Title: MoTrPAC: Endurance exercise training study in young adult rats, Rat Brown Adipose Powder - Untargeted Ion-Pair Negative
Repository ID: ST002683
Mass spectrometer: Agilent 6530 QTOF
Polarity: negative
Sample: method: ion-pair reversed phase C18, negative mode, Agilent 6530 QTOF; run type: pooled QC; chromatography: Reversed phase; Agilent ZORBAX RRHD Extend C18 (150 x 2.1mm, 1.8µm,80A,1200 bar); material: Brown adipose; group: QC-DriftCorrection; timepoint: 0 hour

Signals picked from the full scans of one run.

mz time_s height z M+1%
546.986 447 2.4e3 - -
169.012 447 2.2e3 - -
532.990 447 2.0e3 - -
450.989 447 1.9e3 - -
700.117 447 1.9e3 - -
424.000 447 1.9e3 - -
244.998 448 3.0e3 - -
415.018 448 2.0e3 - -
185.006 449 2.9e3 - -
392.963 449 2.3e3 - -
424.999 450 3.8e3 - -
474.968 450 3.4e3 - -
468.988 450 3.1e3 - -
115.997 450 2.9e3 - -
271.011 450 2.4e3 - -
480.999 451 8.3e3 - -
87.009 451 5.8e3 - -
342.995 451 4.6e3 - -
113.022 451 4.0e3 - -
459.024 451 3.4e3 - -
606.988 451 3.3e3 - -
85.028 451 3.1e3 - -
1024.006 451 3.0e3 - -
349.011 451 2.6e3 - -
157.012 451 2.5e3 - -
439.978 451 2.4e3 - -
590.982 451 2.1e3 - -
283.008 451 2.1e3 - -
213.003 451 2.1e3 - -
486.966 451 2.0e3 - -
75.009 451 2.0e3 - -
134.895 451 2.0e3 - -
189.008 452 4.3e3 - -
464.996 452 3.3e3 - -
584.976 452 2.6e3 - -
360.975 452 2.5e3 - -
452.988 452 2.5e3 - -
370.987 452 2.2e3 - -
160.963 452 2.1e3 - -
320.092 453 4.8e3 - -
348.968 453 2.5e3 - -
524.979 453 2.3e3 - -
476.103 453 2.3e3 - -
502.986 453 1.9e3 - -
229.012 454 9.5e3 - -
187.981 454 6.1e3 - -
432.113 454 2.7e3 - -
548.993 454 1.9e3 - -
435.085 454 1.8e3 - -
311.015 455 5.6e3 - -
313.990 455 3.7e3 - -
415.001 455 3.6e3 - -
490.988 455 3.4e3 - -
408.990 455 3.1e3 - -
236.948 455 2.2e3 - -
254.966 455 2.1e3 - -
99.927 456 3.1e3 - -
572.989 456 2.8e3 - -
392.967 457 2.4e3 - -
237.951 457 2.3e3 - -
218.007 457 2.0e3 - -
628.990 457 2.0e3 - -
484.978 457 1.9e3 - -
277.181 457 1.9e3 - -
234.977 458 8.9e3 - -
132.924 458 7.3e3 - -
374.993 458 5.9e3 - -
456.995 458 3.8e3 - -
522.967 458 3.5e3 - -
382.013 458 2.6e3 - -
604.971 458 2.0e3 - -
343.033 458 2.0e3 - -
117.929 458 1.8e3 - -
426.018 458 1.8e3 - -
425.974 459 3.5e3 - -
346.297 459 3.3e3 - -
598.958 459 2.9e3 - -
223.020 459 2.7e3 - -
429.015 459 2.3e3 - -
520.989 459 2.3e3 - -
464.990 459 2.1e3 - -
398.982 460 7.0e3 - -
316.980 460 6.1e3 - -
115.921 460 4.4e3 - -
347.012 460 3.6e3 - -
434.950 460 3.2e3 - -
176.989 460 3.0e3 - -
334.978 460 2.8e3 - -
511.017 460 2.7e3 - -
185.044 460 2.2e3 - -
476.963 460 2.0e3 - -
622.974 460 2.0e3 - -
306.050 461 3.2e3 - -
131.945 461 3.0e3 - -
546.989 461 2.9e3 - -
562.981 461 2.5e3 - -
305.024 462 7.7e3 - -
296.185 462 6.2e3 - -
143.992 462 6.0e3 - -
454.174 462 3.8e3 1 26
556.970 462 3.3e3 - -
540.969 462 2.6e3 - -
382.986 462 2.6e3 - -
536.176 462 2.4e3 - -
119.036 462 2.3e3 - -
318.978 462 2.1e3 - -
558.959 462 2.0e3 - -
662.990 462 1.9e3 - -
576.939 462 1.9e3 - -
325.015 463 8.4e3 - -
303.034 463 7.7e3 - -
387.026 463 7.6e3 - -
480.986 463 6.9e3 - -
498.984 463 6.6e3 - -
587.003 463 5.0e3 1 18
372.171 463 4.2e3 1 32
416.982 463 3.9e3 - -
440.964 463 3.6e3 - -
390.144 463 3.4e3 - -
482.986 463 2.8e3 - -
258.991 463 2.6e3 - -
407.019 463 2.6e3 - -
299.160 463 2.6e3 - -
383.984 463 2.5e3 - -
378.101 463 2.5e3 - -
472.147 463 2.0e3 - -
215.922 463 2.0e3 - -
306.075 463 2.0e3 - -
261.030 463 1.9e3 - -
460.191 463 1.8e3 - -
340.997 464 9.9e3 - -
463.013 464 8.2e3 - -
236.972 464 4.9e3 - -
469.029 464 4.1e3 - -
580.987 464 4.1e3 - -
378.188 464 2.6e3 - -
188.018 464 2.5e3 - -
438.988 465 2.6e3 - -
301.981 465 2.4e3 - -
669.005 465 1.9e3 - -
310.202 465 1.9e3 - -
358.947 466 4.1e3 - -
363.006 466 3.3e3 - -
343.969 466 2.7e3 - -
343.998 466 2.6e3 - -
507.977 466 2.5e3 - -
445.008 466 2.0e3 - -
390.001 466 1.9e3 - -
259.023 467 6.1e3 - -
219.978 467 4.4e3 - -
364.962 467 1.9e3 - -
326.982 467 1.9e3 - -
200.955 468 3.4e3 - -
430.968 468 1.9e3 - -
168.991 469 4.6e3 - -
276.942 469 3.8e3 - -
282.958 469 3.2e3 - -
512.970 469 2.0e3 - -
279.916 469 2.0e3 - -
451.002 469 1.8e3 - -
360.972 470 4.5e3 - -
253.968 470 4.4e3 - -
338.989 470 3.2e3 - -
250.994 470 1.9e3 - -
96.970 471 6.5e3 - -
78.960 472 3.1e3 - -
599.985 472 2.8e3 - -
839.041 473 9.8e3 1 20
449.057 473 5.0e3 1 21
503.000 473 4.4e3 - -
583.058 473 4.1e3 - -
511.037 473 3.8e3 - -
946.007 473 2.4e3 - -
268.916 473 2.4e3 - -
706.991 473 2.3e3 - -
855.006 473 2.0e3 - -
483.992 473 1.9e3 - -
1053.003 473 1.9e3 1 39
427.014 474 7.8e3 1 22
423.970 474 6.4e3 - -
748.008 474 5.0e3 1 27
1009.048 474 4.9e3 1 37
861.026 474 4.5e3 1 40
1185.059 474 4.3e3 1 28
691.029 474 3.8e3 1 22
438.970 474 3.8e3 - -
1163.079 474 3.4e3 1 43
1031.026 474 3.3e3 1 28
767.021 474 2.9e3 - -
280.023 474 2.9e3 - -
1094.023 474 2.5e3 - -
524.982 474 2.5e3 - -
789.003 474 2.2e3 - -
504.942 474 1.8e3 - -
754.025 475 9.6e3 1 22
386.024 475 8.6e3 - -
429.989 475 6.6e3 - -
492.984 475 6.3e3 1 24
486.968 475 4.6e3 - -
1100.044 475 3.3e3 1 35
505.976 475 3.1e3 - -
509.017 475 2.9e3 1 23
441.946 475 2.6e3 - -
769.991 475 2.5e3 - -
511.992 475 2.0e3 - -
553.047 475 1.8e3 - -
745.033 475 1.8e3 - -
832.988 476 2.5e3 - -
527.961 476 2.2e3 - -
508.950 476 1.8e3 - -
577.961 477 2.3e3 - -
486.930 479 2.2e3 - -
983.924 480 3.0e3 - -
1056.042 480 2.6e3 1 58
1019.051 480 2.4e3 - -
380.982 480 2.4e3 - -
1041.030 480 2.4e3 - -
1065.041 481 8.4e3 - -
516.998 481 3.8e3 - -
1034.061 481 3.7e3 1 43
1087.021 481 2.9e3 - -
376.092 481 2.6e3 - -
516.958 481 2.3e3 - -
531.967 481 2.3e3 - -
532.009 481 2.2e3 - -
780.120 481 1.9e3 - -
1102.030 482 7.8e3 1 45
368.996 482 6.1e3 1 19
446.934 482 6.0e3 - -
816.999 482 5.7e3 - -
444.981 482 4.7e3 - -
810.983 482 3.9e3 - -
801.988 482 3.7e3 - -
434.041 482 3.4e3 - -
461.943 482 3.3e3 - -
1069.061 482 1.9e3 - -
1065.571 482 1.8e3 - -
901.971 482 1.8e3 - -
1117.039 483 7.0e3 1 52
979.948 483 5.5e3 1 31
459.987 483 3.5e3 - -
832.008 483 3.3e3 - -
462.964 483 3.0e3 - -
1111.044 483 3.0e3 - -
795.973 483 2.8e3 - -
1132.048 483 2.6e3 - -
525.951 483 2.0e3 - -
525.989 486 2.3e3 - -
408.007 486 1.9e3 - -
219.978 487 3.2e3 - -
234.975 487 2.2e3 - -
301.980 487 2.0e3 - -
217.003 489 4.6e3 - -
214.181 489 2.7e3 - -
299.006 490 2.8e3 1 15
161.914 492 3.3e3 - -
381.009 492 2.7e3 - -
143.992 497 3.2e3 - -
134.047 500 2.6e3 - -
434.072 501 3.2e3 1 18
141.017 501 2.6e3 - -
222.952 502 2.7e3 - -
231.943 502 1.8e3 - -
225.927 503 3.5e3 - -
354.134 503 2.7e3 - -
611.143 503 1.8e3 - -
358.198 504 2.0e3 - -
420.042 507 3.3e3 - -
321.050 508 2.6e3 - -
273.996 508 2.1e3 - -
682.128 510 9.1e3 1 24
513.036 510 5.8e3 - -
680.113 510 4.9e3 - -
1027.176 510 4.7e3 - -
801.081 510 3.8e3 1 35
668.113 510 3.2e3 - -
526.028 510 3.2e3 - -
1079.135 511 6.5e3 1 36
368.038 511 5.0e3 1 25
707.135 511 4.3e3 - -
1163.103 511 4.3e3 - -
670.092 511 2.5e3 - -
464.973 511 2.3e3 - -
360.073 511 2.2e3 - -
1062.665 512 7.6e3 1 25
794.059 512 7.4e3 1 36
361.075 512 6.8e3 - -
791.088 512 5.8e3 1 32
1059.157 512 4.0e3 1 46
896.617 512 3.6e3 - -
1070.149 512 3.5e3 2 75
63.454 512 3.2e3 - -
61.696 512 2.9e3 - -
59.802 512 2.8e3 - -
60.038 512 2.2e3 - -
61.168 512 2.2e3 - -
1054.198 512 2.2e3 - -
61.115 512 2.2e3 - -
60.116 512 2.1e3 - -
1077.183 512 2.1e3 - -
1084.648 512 1.8e3 - -
59.959 513 5.2e3 - -
78.960 513 4.9e3 - -
1073.154 513 4.3e3 2 89
461.997 513 4.2e3 - -
1096.102 513 4.1e3 1 54
885.625 513 3.5e3 2 65
443.986 513 3.3e3 - -
1140.107 513 3.3e3 1 59
1160.139 513 3.1e3 - -
61.061 513 3.1e3 - -
96.970 513 3.0e3 - -
211.001 513 2.9e3 - -
61.776 513 2.8e3 - -
59.880 513 2.7e3 - -
1059.659 513 2.5e3 2 72
899.625 513 2.5e3 2 65
888.632 513 2.4e3 2 96
61.617 513 2.4e3 - -
666.110 513 2.2e3 - -
433.037 513 2.0e3 - -
663.133 513 2.0e3 - -
62.280 513 2.0e3 - -
88.040 513 2.0e3 - -
60.011 513 1.9e3 - -
956.192 513 1.8e3 - -
303.081 514 8.2e3 1 15
793.046 514 7.9e3 - -
300.106 514 4.2e3 - -
731.077 514 3.4e3 - -
815.028 514 2.9e3 - -
316.074 514 2.7e3 - -
459.196 514 2.2e3 - -
1182.123 514 1.8e3 1 54
504.045 515 6.5e3 1 29
507.020 515 4.1e3 - -
325.107 515 3.8e3 - -
737.083 515 3.7e3 - -
1081.138 515 3.1e3 2 76
897.116 515 2.6e3 - -
1162.091 515 2.3e3 - -
510.061 516 6.1e3 - -
438.127 516 4.6e3 1 18
1169.124 516 4.1e3 1 61
813.074 516 4.0e3 - -
509.994 516 3.8e3 - -
450.041 516 3.8e3 - -
1100.115 516 3.5e3 - -
722.195 516 3.2e3 - -
529.003 516 2.6e3 - -
453.016 516 2.2e3 - -
532.044 516 2.1e3 - -
516.011 517 7.8e3 1 17
885.055 517 4.4e3 1 25
816.044 517 3.1e3 - -
656.175 518 7.8e3 1 32
879.039 518 2.5e3 1 35
594.972 518 2.3e3 - -
546.063 519 3.0e3 - -
1011.310 519 3.0e3 1 46
678.157 519 2.0e3 - -
394.089 520 5.6e3 1 19
600.988 520 3.7e3 - -
855.225 521 3.5e3 1 36
130.944 521 3.0e3 - -
685.966 523 2.0e3 - -
161.914 524 3.4e3 - -
141.017 524 2.2e3 - -
299.006 528 2.0e3 - -
383.983 528 2.0e3 - -
143.991 534 2.0e3 - -
225.927 536 3.1e3 - -
328.045 539 7.7e3 1 15
124.984 539 2.5e3 - -
582.192 540 4.8e3 - -
940.199 542 4.9e3 1 50
980.190 542 4.0e3 1 69
657.109 542 2.8e3 - -
711.071 543 9.2e3 - -
960.208 543 2.8e3 1 62
280.159 543 2.3e3 - -
844.358 543 2.2e3 1 64
671.075 543 2.1e3 - -
713.073 543 2.1e3 - -
731.102 543 1.9e3 - -
651.096 544 2.8e3 - -
1090.751 544 2.0e3 2 102
677.089 544 2.0e3 1 33
305.069 544 1.9e3 - -
917.222 545 1.9e3 2 113
306.076 545 1.8e3 - -
667.064 546 5.6e3 1 31
959.210 546 5.2e3 - -
656.112 546 4.0e3 - -
1194.786 547 3.8e3 2 74
740.084 547 2.4e3 - -
1166.275 548 8.5e3 1 50
395.088 548 7.0e3 1 22
576.106 548 5.3e3 1 25
1188.257 548 4.6e3 1 55
